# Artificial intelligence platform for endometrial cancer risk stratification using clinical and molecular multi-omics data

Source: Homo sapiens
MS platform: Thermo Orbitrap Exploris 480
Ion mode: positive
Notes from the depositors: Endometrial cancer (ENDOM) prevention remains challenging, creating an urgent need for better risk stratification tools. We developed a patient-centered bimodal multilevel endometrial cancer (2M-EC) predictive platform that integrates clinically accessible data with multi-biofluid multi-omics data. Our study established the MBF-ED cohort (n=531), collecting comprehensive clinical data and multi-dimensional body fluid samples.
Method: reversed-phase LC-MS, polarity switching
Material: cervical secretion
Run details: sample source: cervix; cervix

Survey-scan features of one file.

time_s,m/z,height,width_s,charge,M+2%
302,628.399,1.1e6,3,-,-
302,628.148,1.1e6,3,2,-
302,307.199,8.7e5,5,-,-
302,857.370,7.2e5,17,-,-
302,831.520,4.2e5,3,-,-
302,313.249,4.1e5,3,-,-
302,617.643,3.6e5,3,-,-
303,81.070,1.7e6,7,-,-
303,650.160,1.5e6,4,-,-
303,639.154,1.1e6,4,-,-
303,638.903,1.1e6,3,2,-
303,649.910,1.0e6,4,2,-
303,627.897,9.1e5,3,-,-
303,138.089,7.3e5,83,-,-
303,782.511,5.6e5,3,-,-
303,650.662,4.7e5,2,-,-
304,285.167,2.2e6,4,1,-
304,661.168,1.1e6,5,2,-
304,671.923,1.1e6,3,2,-
304,660.916,8.2e5,5,-,-
304,565.801,4.8e5,3,-,-
304,400.272,3.4e5,4,-,-
304,672.174,9.9e5,5,-,-
304,541.346,6.9e5,3,-,-
304,422.286,6.8e5,3,-,-
304,682.929,6.7e5,3,-,-
304,683.681,6.0e5,3,-,-
304,532.341,4.2e5,4,-,-
304,672.675,3.9e5,5,-,-
304,917.979,3.6e5,5,-,-
305,279.084,1.8e6,4,-,-
305,567.762,1.2e6,3,-,-
305,705.445,1.1e6,3,-,-
305,255.106,1.0e6,4,2,-
305,694.186,8.3e5,3,-,-
305,693.936,6.8e5,3,2,-
305,170.048,6.8e5,4,-,-
305,558.957,6.5e5,3,-,-
305,567.962,5.7e5,3,-,-
305,193.086,4.8e5,3,-,-
